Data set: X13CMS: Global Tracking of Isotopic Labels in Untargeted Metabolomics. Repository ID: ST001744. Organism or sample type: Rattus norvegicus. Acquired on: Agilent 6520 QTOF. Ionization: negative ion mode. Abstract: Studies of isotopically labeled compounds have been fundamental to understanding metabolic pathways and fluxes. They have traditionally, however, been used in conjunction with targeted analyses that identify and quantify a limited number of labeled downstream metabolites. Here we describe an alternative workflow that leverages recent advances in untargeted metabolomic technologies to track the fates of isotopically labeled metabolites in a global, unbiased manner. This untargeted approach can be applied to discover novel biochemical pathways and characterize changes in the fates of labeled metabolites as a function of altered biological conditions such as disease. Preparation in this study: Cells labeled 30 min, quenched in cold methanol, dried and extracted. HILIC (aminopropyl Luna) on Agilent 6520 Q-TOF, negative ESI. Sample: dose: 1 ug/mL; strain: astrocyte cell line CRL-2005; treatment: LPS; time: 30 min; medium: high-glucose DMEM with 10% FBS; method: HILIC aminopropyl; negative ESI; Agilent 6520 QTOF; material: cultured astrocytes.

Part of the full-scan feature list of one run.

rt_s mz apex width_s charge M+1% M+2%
1482 226.010 4.8e4 33 1 10 12
1486 210.037 7.2e4 35 - - -
1500 127.000 8.0e4 103 - - -
1505 156.990 1.8e5 185 - - -
1506 238.992 1.4e4 170 - - -
1509 158.988 1.6e4 180 1 6 -
1524 229.059 1.6e4 66 - - -
1525 213.083 2.9e4 72 - - -
1529 243.073 3.9e4 64 1 11 -
1529 329.156 1.1e4 44 1 19 -
1532 145.097 2.2e5 72 1 8 -
1532 227.099 5.6e4 76 1 11 -
1534 313.182 1.8e4 50 1 17 -
1556 320.994 1.0e4 177 - - -
1562 142.019 1.7e4 369 - - -
1568 357.167 1.1e4 110 - - -
1576 141.016 3.5e5 375 - - -
1582 223.018 1.9e4 190 - - -
1584 131.081 1.7e4 79 - - -
1678 87.009 1.1e4 126 - - -
1685 135.029 5.7e4 145 - - -
1689 99.006 1.9e4 266 - - -
1707 217.002 2.9e4 97 - - -
1707 201.024 1.7e4 82 - - -
1727 176.982 1.6e4 385 1 10 -
1754 290.085 1.3e4 92 - - -
1780 307.112 1.2e4 62 - - -
1782 195.049 2.4e4 203 - - -
1832 165.039 1.7e4 167 - - -
1848 61.989 1.1e4 226 - - -
1868 174.990 1.8e4 139 - - -
1870 299.003 1.5e4 94 - - -
1875 217.001 1.2e5 103 - - -
1892 203.021 1.5e4 103 - - -
1894 201.024 8.6e4 101 - - -
1903 236.990 2.2e4 104 - - -
1905 202.025 1.7e4 97 - - -
1917 172.956 1.6e4 222 - - -
1967 76.970 1.7e4 136 - - -
1969 94.980 7.1e4 174 - - -
1970 175.041 1.5e4 299 - - -
1978 154.011 1.3e4 11 - - -
1984 287.046 1.2e4 16 - - -
1986 317.041 1.8e4 24 - - -
1987 132.029 4.5e5 23 1 5 1
1987 301.061 6.0e4 23 1 13 -
1989 88.040 2.2e4 23 - - -
1994 102.055 8.8e4 23 1 5 -
1994 128.034 5.8e4 24 1 8 -
1994 337.058 2.6e4 27 - - -
1994 316.079 2.1e4 23 - - -
1995 146.045 2.1e6 24 1 6 1
1995 331.049 5.1e4 24 1 13 -
1995 228.044 2.0e4 35 - - -
1996 353.031 1.6e4 27 1 16 -
1997 315.077 1.5e5 23 - - -
2007 168.026 3.7e4 45 - - -
2009 809.147 1.8e4 15 1 32 11
2014 540.048 1.1e4 20 1 21 -
2015 662.095 5.6e4 18 1 28 7
2016 160.060 1.2e4 19 - - -
2030 167.019 2.2e4 22 - - -
2042 99.006 1.4e4 400 - - -
2048 61.989 1.2e4 43 - - -
2065 168.041 7.3e4 25 - - -
2066 244.057 6.9e4 26 1 9 2
2066 461.108 1.3e4 20 1 20 12
2067 242.078 1.8e5 24 1 9 -
2067 278.044 1.8e4 29 1 16 -
2067 182.057 1.7e4 27 1 9 -
2067 78.960 1.3e4 28 - - -
2067 425.141 1.1e4 19 1 16 -
2068 96.970 4.9e4 29 - - -
2115 61.989 1.1e4 260 - - -
2144 56.996 1.1e4 348 - - -
2176 175.041 1.8e4 281 - - -
2177 306.074 8.0e4 63 1 15 -
2217 308.094 1.7e4 38 1 14 -
2218 199.967 1.3e4 28 - - -
2243 353.046 2.7e5 38 - - -
2243 375.027 1.3e4 42 1 25 8
2244 355.046 2.0e4 38 - - -
2246 354.049 5.8e4 39 - - -
2251 295.040 3.6e4 29 - - -
2301 333.088 1.8e4 23 - - -
2304 526.160 4.1e4 26 1 31 10
2309 133.013 1.2e4 52 - - -
2312 318.074 7.2e4 21 1 15 7
2339 289.099 2.4e5 22 1 18 6
2339 333.088 1.1e5 22 1 20 8
2339 667.183 1.9e4 16 1 40 20
2339 379.094 1.3e4 22 1 26 -
2340 355.070 2.9e4 23 - - -
2341 307.109 9.2e4 21 - - -
2344 308.111 1.7e4 22 - - -
2350 161.044 8.2e4 17 1 7 -
2356 147.029 1.9e4 18 1 7 -
2365 117.018 3.0e5 22 1 5 -
2365 139.000 1.0e4 21 - - -
2367 73.030 1.6e4 33 - - -
2373 133.013 4.9e5 36 1 5 1
2383 171.005 2.2e4 21 - - -
2387 103.003 1.4e4 22 - - -
2388 628.049 1.9e4 22 1 23 8
2391 606.068 1.2e5 23 1 21 6
2391 302.530 2.8e4 23 2 23 -
2394 447.058 1.4e4 25 1 23 15
2398 425.076 1.1e5 27 1 19 13
2398 115.003 3.3e4 52 1 6 -
2400 259.020 4.1e4 26 - - -
2401 110.984 4.5e4 22 - - -
2401 78.959 2.9e4 22 - - -
2402 188.965 2.0e4 17 - - -
2408 566.045 1.3e4 28 - - -
2410 565.042 7.5e4 26 - - -
2412 523.043 1.9e4 22 1 21 17
2415 216.908 2.1e4 17 - - -
2415 79.957 2.0e4 23 - - -
2415 196.922 1.8e4 19 - - -
2416 96.960 4.7e5 23 - - -
2416 98.957 2.1e4 23 - - -
2417 194.926 1.7e5 19 - - -
2422 118.941 1.2e4 29 - - -
2422 322.042 1.1e4 23 - - -
2425 174.937 3.1e4 26 - - -
2427 252.913 1.1e4 25 1 11 -
2431 88.988 4.6e4 6 - - -
2433 133.013 7.7e4 20 1 6 -
2433 145.013 6.2e4 45 - - -
2433 101.024 2.3e4 70 1 5 -
2449 323.026 1.3e4 24 - - -
2454 346.052 3.2e4 25 - - -
2455 333.088 1.4e4 27 - - -
2466 194.908 2.0e4 50 - - -
2473 165.018 1.6e4 23 1 13 -
2482 172.956 4.0e4 69 - - -
2485 194.904 1.9e4 11 - - -
2489 216.979 2.9e4 33 1 11 -
2504 78.959 1.1e5 39 - - -
2504 178.970 1.1e4 55 - - -
2506 292.921 2.9e4 22 - - -
2507 96.969 4.0e5 37 - - -
2507 194.945 1.4e5 26 - - -
2507 176.936 4.0e4 29 - - -
2507 216.926 2.1e4 36 - - -
2507 196.902 1.2e4 19 - - -
2507 412.878 1.1e4 22 - - -
2508 174.946 8.8e4 55 - - -
2508 314.899 2.1e4 25 - - -
2522 314.892 1.2e4 11 - - -
2533 312.889 1.1e4 34 1 18 -
2534 252.922 1.8e4 44 - - -
2545 145.013 1.9e4 56 - - -
2561 305.065 5.2e4 33 2 28 -
2562 611.139 2.0e5 34 1 26 14
2564 306.070 1.6e4 50 - - -
2565 633.120 2.4e4 38 - - -
2565 194.905 1.7e4 80 1 18 -
